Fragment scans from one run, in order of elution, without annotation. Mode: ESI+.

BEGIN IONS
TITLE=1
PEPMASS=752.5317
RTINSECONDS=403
752.5311 100
750.5071 6
749.5036 21
748.4987 4
731.4972 1
618.5062 2
578.4990 2
577.4990 13
576.4951 34
510.4855 1
160.9635 1
END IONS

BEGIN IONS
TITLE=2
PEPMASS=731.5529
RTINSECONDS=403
729.5254 6
728.5214 23
555.5150 8
554.5131 23
552.4868 7
551.4819 5
538.5079 7
537.5056 34
536.5015 100
518.4919 9
311.3040 4
310.3000 28
292.2889 17
244.2126 15
END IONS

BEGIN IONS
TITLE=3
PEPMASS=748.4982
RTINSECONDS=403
748.4955 100
731.4870 2
730.4864 6
618.5113 1
577.4997 18
576.4955 60
576.4284 2
558.4758 1
551.5024 2
522.3011 1
220.9865 2
194.9850 6
160.9620 2
158.9823 1
END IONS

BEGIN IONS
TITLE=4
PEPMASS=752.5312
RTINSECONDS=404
752.5306 100
750.5069 3
749.5015 9
748.4932 1
618.5127 1
579.5128 1
578.5051 3
577.4988 14
576.4955 36
END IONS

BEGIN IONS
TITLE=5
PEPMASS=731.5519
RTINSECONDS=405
728.5203 12
712.5377 3
555.5160 6
554.5120 20
552.4882 3
538.5099 6
537.5047 29
536.5013 100
518.4909 10
311.3023 5
310.3002 24
292.2888 18
244.2132 16
194.9860 3
END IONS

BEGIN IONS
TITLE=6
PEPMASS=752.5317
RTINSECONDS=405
752.5311 100
750.5087 3
749.4999 8
748.4842 2
618.5059 1
579.5070 1
578.5020 2
577.4991 16
576.4950 39
558.4745 1
413.2601 1
184.8688 1
END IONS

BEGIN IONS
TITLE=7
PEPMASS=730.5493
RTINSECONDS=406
728.5202 13
727.5178 38
555.5172 6
554.5117 21
551.4814 12
550.4782 5
538.5066 7
537.5043 43
536.5016 100
518.4891 10
311.3053 7
310.3003 23
292.2890 18
244.2127 15
END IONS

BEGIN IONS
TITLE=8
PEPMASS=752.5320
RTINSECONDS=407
752.5306 100
750.5175 3
749.5048 9
748.4966 2
578.5065 4
577.5020 17
576.4938 40
413.2585 3
123.0169 2
END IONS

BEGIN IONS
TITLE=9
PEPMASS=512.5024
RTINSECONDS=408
512.4989 63
510.3408 8
509.3122 6
509.2521 5
311.2950 9
284.2579 11
283.2518 81
258.2631 8
257.2536 17
256.2502 100
228.2177 6
184.8702 14
END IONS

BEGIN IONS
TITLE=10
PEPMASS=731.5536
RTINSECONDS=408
729.5207 7
728.5255 15
554.5108 19
552.4886 6
538.5063 15
537.5051 28
536.5026 100
518.4907 8
310.2999 28
293.2960 6
292.2901 18
280.2853 5
244.2135 19
194.9855 14
END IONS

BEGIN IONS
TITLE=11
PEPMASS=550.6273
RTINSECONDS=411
550.6259 100
547.4747 2
547.3555 3
298.3362 4
229.1432 3
195.1231 2
184.8724 3
177.0709 2
END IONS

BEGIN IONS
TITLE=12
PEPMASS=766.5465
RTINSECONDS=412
766.5480 100
764.5325 2
763.5197 2
762.5213 1
632.5181 1
593.5186 1
592.5198 3
591.5160 11
590.5110 27
511.4944 3
510.4823 9
198.9615 1
184.8698 1
END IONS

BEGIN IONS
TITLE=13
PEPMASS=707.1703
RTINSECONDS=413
707.1708 100
705.3792 4
551.3248 4
534.4830 7
528.5012 5
512.4895 4
511.4881 9
510.4846 22
361.0227 3
357.0601 3
299.0519 3
284.2860 10
266.2704 5
244.2138 4
END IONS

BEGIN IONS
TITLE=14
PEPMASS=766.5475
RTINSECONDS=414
766.5472 100
632.5206 1
592.5189 3
591.5150 14
590.5116 32
510.4857 2
END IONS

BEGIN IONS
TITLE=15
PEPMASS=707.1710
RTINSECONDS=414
707.1698 100
705.3846 3
535.4923 3
534.4839 16
511.4907 3
510.4847 9
495.2658 3
361.0172 3
357.0637 4
355.0652 4
301.0519 3
284.9951 3
284.2880 3
223.0483 3
END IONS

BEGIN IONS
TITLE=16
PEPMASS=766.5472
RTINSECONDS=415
766.5466 100
632.5241 1
592.5170 3
591.5146 13
590.5113 34
END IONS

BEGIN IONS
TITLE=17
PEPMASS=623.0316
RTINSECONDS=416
623.0310 97
558.0140 34
541.0062 11
540.0039 100
477.9852 38
475.9896 23
457.9783 6
455.9824 19
415.9674 14
413.9706 14
393.9632 19
351.9520 7
331.9446 12
289.9315 6
END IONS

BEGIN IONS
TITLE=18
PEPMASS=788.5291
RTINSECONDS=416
788.5302 100
772.5397 1
771.5259 3
770.5198 5
728.5024 1
550.5173 1
532.4681 1
500.3244 1
292.2160 1
283.0052 1
220.9875 1
202.9749 1
184.0558 1
160.9627 2
END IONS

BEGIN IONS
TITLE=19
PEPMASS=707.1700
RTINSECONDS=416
707.1705 100
607.3885 6
551.3273 4
535.4881 10
534.4834 38
510.4918 3
495.2655 3
357.0602 6
356.0633 5
355.0600 10
284.2824 3
266.2840 3
224.0472 3
223.0483 3
END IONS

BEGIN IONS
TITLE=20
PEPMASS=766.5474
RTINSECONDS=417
766.5464 100
632.5236 1
592.5166 4
591.5148 15
590.5113 36
END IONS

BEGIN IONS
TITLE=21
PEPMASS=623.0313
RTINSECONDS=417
623.0311 90
558.0148 33
541.0055 10
540.0036 100
477.9849 37
475.9896 24
457.9785 7
455.9822 21
415.9668 12
413.9703 14
393.9636 21
351.9511 11
331.9459 11
289.9317 6
END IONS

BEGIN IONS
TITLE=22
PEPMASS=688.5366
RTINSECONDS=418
686.4402 51
685.4362 90
513.5010 7
512.5007 24
496.4934 9
495.4931 37
494.4897 100
476.4794 7
302.2934 13
285.2885 8
284.2828 42
266.2709 22
229.2211 4
228.2168 12
END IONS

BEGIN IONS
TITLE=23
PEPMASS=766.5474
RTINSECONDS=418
766.5476 100
632.5237 1
592.5189 3
591.5150 14
590.5120 33
END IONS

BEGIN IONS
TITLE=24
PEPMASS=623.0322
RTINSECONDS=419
623.0309 94
558.0143 34
541.0077 10
540.0042 100
477.9867 41
475.9899 25
455.9834 23
415.9668 14
413.9722 17
393.9655 24
353.9467 7
351.9527 9
331.9454 14
289.9319 7
END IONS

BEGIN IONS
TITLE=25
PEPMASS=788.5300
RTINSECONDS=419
788.5301 100
786.5505 1
772.5341 1
771.5208 3
770.5200 6
726.5359 1
612.4885 1
550.5172 1
532.4676 1
283.0096 2
220.9891 1
202.9748 1
184.0565 1
160.9619 2
END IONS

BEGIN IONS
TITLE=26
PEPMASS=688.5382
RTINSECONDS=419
686.4406 65
685.4378 100
513.5035 5
512.5006 19
496.4912 3
495.4922 28
494.4882 74
476.4792 6
302.2954 9
285.2868 4
284.2824 27
267.2780 3
266.2715 12
228.2169 17
END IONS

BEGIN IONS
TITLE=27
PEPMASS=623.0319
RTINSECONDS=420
623.0312 87
558.0153 33
541.0051 10
540.0036 100
477.9858 40
475.9885 25
457.9783 7
455.9829 21
415.9676 12
413.9714 16
393.9638 24
351.9525 11
331.9442 14
289.9326 7
END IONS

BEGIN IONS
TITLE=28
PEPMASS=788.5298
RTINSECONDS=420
788.5292 100
771.5220 4
770.5181 7
728.4993 1
612.4930 1
562.3341 1
550.5184 1
533.4699 1
532.4732 1
500.3342 1
386.2960 1
283.0072 1
184.0540 1
158.9818 1
END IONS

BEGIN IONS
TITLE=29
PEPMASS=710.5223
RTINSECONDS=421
710.5202 100
708.1743 13
707.5669 5
707.4637 10
707.1693 10
663.4647 4
607.3898 7
551.3207 8
537.4854 7
535.4878 19
534.4841 39
520.5119 4
495.2668 7
357.1457 5
END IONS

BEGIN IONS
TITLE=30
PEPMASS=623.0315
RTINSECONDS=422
623.0311 84
558.0153 33
541.0067 10
540.0040 100
477.9859 38
475.9891 23
457.9803 7
455.9832 21
415.9676 13
413.9720 15
393.9639 26
351.9508 12
331.9447 15
289.9307 9
END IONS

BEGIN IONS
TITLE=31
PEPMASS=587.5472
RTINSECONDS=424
587.5487 100
586.0403 2
585.4692 4
585.4387 4
558.0135 2
520.2694 2
519.2552 4
252.8722 2
184.8717 3
121.0780 2
END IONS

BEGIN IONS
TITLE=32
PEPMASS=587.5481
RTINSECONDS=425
587.5479 100
585.5752 1
585.4835 2
585.4304 5
558.0174 3
529.4585 2
520.2643 1
519.2640 3
284.8047 1
226.9366 1
184.8715 2
124.0291 1
END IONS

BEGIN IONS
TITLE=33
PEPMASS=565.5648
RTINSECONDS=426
565.5591 10
563.3922 7
563.2963 7
327.3278 15
311.3008 27
310.2993 100
309.3158 32
299.2971 18
284.2801 9
283.2706 20
282.2671 96
281.2823 20
267.2544 5
184.8711 6
END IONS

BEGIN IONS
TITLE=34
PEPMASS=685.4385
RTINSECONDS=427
685.4370 100
683.4307 2
683.2936 1
565.5229 1
521.2654 1
519.2437 1
494.4956 2
437.1853 1
184.8718 3
END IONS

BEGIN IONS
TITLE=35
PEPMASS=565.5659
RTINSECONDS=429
328.3314 5
327.3273 19
312.3173 8
311.3042 18
310.3002 95
309.3144 21
300.2963 4
299.2947 18
284.2750 4
283.2692 22
282.2672 100
281.2821 18
209.0609 4
184.8702 4
END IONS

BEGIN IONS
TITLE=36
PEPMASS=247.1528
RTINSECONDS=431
189.1005 3
165.0951 11
148.0657 30
124.0639 100
120.0584 3
107.0349 7
83.0322 4
END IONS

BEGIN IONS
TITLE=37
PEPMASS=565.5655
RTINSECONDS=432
565.5621 4
328.3313 4
327.3254 18
311.3018 30
310.3006 100
309.3170 13
300.2969 7
299.2957 22
284.2762 5
283.2702 26
282.2685 86
281.2834 16
267.2560 5
184.8697 4
END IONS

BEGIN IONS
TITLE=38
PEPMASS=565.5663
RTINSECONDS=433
565.5627 4
328.3291 4
327.3276 14
312.3107 5
311.3027 25
310.3002 94
309.3155 16
300.2951 4
299.2923 26
284.2797 6
283.2693 27
282.2675 100
281.2822 17
158.9428 4
END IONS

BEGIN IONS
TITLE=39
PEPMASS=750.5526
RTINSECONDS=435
750.5525 100
748.4985 3
685.4362 3
577.5256 3
576.5278 3
575.5198 23
574.5142 43
226.9364 2
214.9466 2
184.8732 2
158.9444 3
123.0188 2
88.0863 3
END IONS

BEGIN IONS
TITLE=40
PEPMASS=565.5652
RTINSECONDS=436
565.5675 4
563.3671 5
328.3276 3
327.3275 14
311.3028 25
310.3006 100
309.3158 20
300.2995 2
299.2938 22
284.2875 3
283.2698 26
282.2683 87
281.2829 13
267.2557 3
END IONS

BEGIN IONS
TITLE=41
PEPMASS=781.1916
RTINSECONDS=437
781.1901 100
779.5062 3
431.0850 3
372.0976 3
360.0215 2
359.0209 2
357.0599 5
356.0639 3
355.0598 4
301.0553 2
299.0503 3
297.0758 2
286.9985 3
225.0444 2
END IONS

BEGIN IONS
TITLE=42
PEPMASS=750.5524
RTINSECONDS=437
750.5519 100
748.5855 3
748.4960 2
747.5068 4
685.4394 5
587.5547 3
576.5242 3
575.5219 19
574.5175 49
88.0845 3
END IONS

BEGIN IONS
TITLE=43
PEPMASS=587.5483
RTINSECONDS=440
587.5473 100
585.4788 1
585.4398 1
558.0214 1
519.2602 2
184.8682 1
END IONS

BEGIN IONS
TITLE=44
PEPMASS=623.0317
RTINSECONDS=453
623.0324 95
558.0140 34
541.0081 12
540.0043 100
477.9868 41
475.9898 29
455.9819 25
415.9666 13
413.9704 12
393.9660 26
351.9524 12
331.9455 12
291.9271 8
289.9300 10
END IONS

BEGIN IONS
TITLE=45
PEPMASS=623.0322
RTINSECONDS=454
623.0297 91
558.0161 27
541.0098 8
540.0039 100
477.9844 43
475.9905 25
455.9834 22
415.9675 13
413.9702 17
393.9634 23
351.9516 11
331.9416 18
290.9171 8
289.9315 10
END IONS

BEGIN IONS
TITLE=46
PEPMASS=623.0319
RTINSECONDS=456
623.0310 87
558.0156 29
541.0063 11
540.0041 100
477.9862 39
475.9898 25
455.9820 22
415.9675 14
413.9703 21
393.9648 23
351.9526 8
333.9375 6
331.9418 15
289.9321 9
END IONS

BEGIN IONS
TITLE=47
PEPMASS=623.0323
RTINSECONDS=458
623.0316 68
558.0142 23
541.0018 6
540.0034 100
477.9865 31
475.9865 18
455.9822 15
415.9678 12
413.9666 12
395.9572 5
393.9626 17
351.9491 7
331.9424 8
289.9312 8
END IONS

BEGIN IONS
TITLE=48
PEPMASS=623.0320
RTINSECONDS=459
623.0327 86
558.0160 35
541.0093 9
540.0045 100
477.9851 35
475.9901 18
455.9841 21
415.9647 11
413.9713 12
393.9646 25
373.9525 7
353.9453 7
351.9496 10
331.9441 14
END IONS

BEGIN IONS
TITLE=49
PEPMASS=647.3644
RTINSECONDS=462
647.3646 100
645.5523 3
645.4670 4
645.3135 3
585.5240 3
385.1712 3
240.9476 3
226.9363 4
172.9648 3
158.9442 6
132.9635 3
123.0182 4
END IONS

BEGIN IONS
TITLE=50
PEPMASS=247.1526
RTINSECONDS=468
189.0957 4
165.0937 8
148.0654 26
125.0675 2
124.0635 100
107.0347 10
83.0336 6
END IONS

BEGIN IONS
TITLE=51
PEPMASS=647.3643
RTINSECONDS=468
647.3651 100
645.5436 2
645.4897 2
644.5315 2
609.4246 3
608.4177 5
586.5216 1
349.1527 2
189.0299 1
172.9604 2
158.9417 2
104.9666 2
90.9503 2
END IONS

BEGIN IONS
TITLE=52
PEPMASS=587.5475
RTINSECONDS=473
587.5482 100
585.4832 5
585.4459 5
520.2620 7
519.2580 28
474.3086 5
226.9332 4
90.9500 4
END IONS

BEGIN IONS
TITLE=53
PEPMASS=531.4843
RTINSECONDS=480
531.4848 100
529.4153 5
487.3076 3
301.0945 4
283.1043 3
251.0802 4
226.9378 5
223.0757 4
191.0107 3
184.9659 3
184.8721 5
158.9430 10
123.0175 3
90.9495 8
END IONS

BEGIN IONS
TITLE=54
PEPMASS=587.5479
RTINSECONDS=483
587.5461 100
585.5266 7
585.4495 14
585.3498 3
521.2684 4
520.2601 11
519.2574 41
351.1685 3
329.1646 2
247.1243 2
184.8799 2
158.9454 3
149.0349 3
END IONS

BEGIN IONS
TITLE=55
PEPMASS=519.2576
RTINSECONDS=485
519.2612 100
517.3721 7
517.2690 5
465.2408 2
451.1870 2
349.1464 2
315.1732 2
293.1286 3
235.1184 3
134.9783 2
132.9637 3
90.9490 3
END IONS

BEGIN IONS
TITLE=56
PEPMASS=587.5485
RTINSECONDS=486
587.5483 100
585.4479 32
529.3846 5
520.2598 19
519.2617 48
226.9390 4
211.0786 3
205.0282 3
200.9353 3
184.8707 3
90.9481 3
END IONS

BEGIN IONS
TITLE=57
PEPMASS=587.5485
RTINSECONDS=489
587.5469 100
585.4485 45
529.3835 3
521.2615 3
520.2643 17
519.2592 36
497.2829 3
226.9354 3
197.0606 4
177.0328 3
160.9961 3
158.9452 7
132.9637 3
90.9494 3
END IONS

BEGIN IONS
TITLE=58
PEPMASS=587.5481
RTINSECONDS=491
587.5475 100
585.5190 7
585.4460 50
585.3300 3
585.2910 4
520.2626 22
519.2570 42
226.9335 3
203.0092 3
176.9996 3
172.9597 3
158.9432 5
137.0346 3
90.9499 9
END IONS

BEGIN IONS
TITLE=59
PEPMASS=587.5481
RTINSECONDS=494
587.5485 100
585.5242 7
585.4504 17
521.2699 4
520.2635 16
519.2585 56
497.2782 4
315.1797 3
255.1093 4
200.9338 5
172.9598 6
158.9449 4
132.9659 4
64.9481 3
END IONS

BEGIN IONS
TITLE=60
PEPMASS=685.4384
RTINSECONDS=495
685.4380 100
683.4323 1
END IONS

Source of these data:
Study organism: Skin microbe isolates
Instrument: impact HD
Setting: human skin isolate
Material: culture extract of skin isolate
Extract: SPE HLB, 100% MeOH elution
Medium: TSB
Dataset: Human Skin Microbiome Isolates
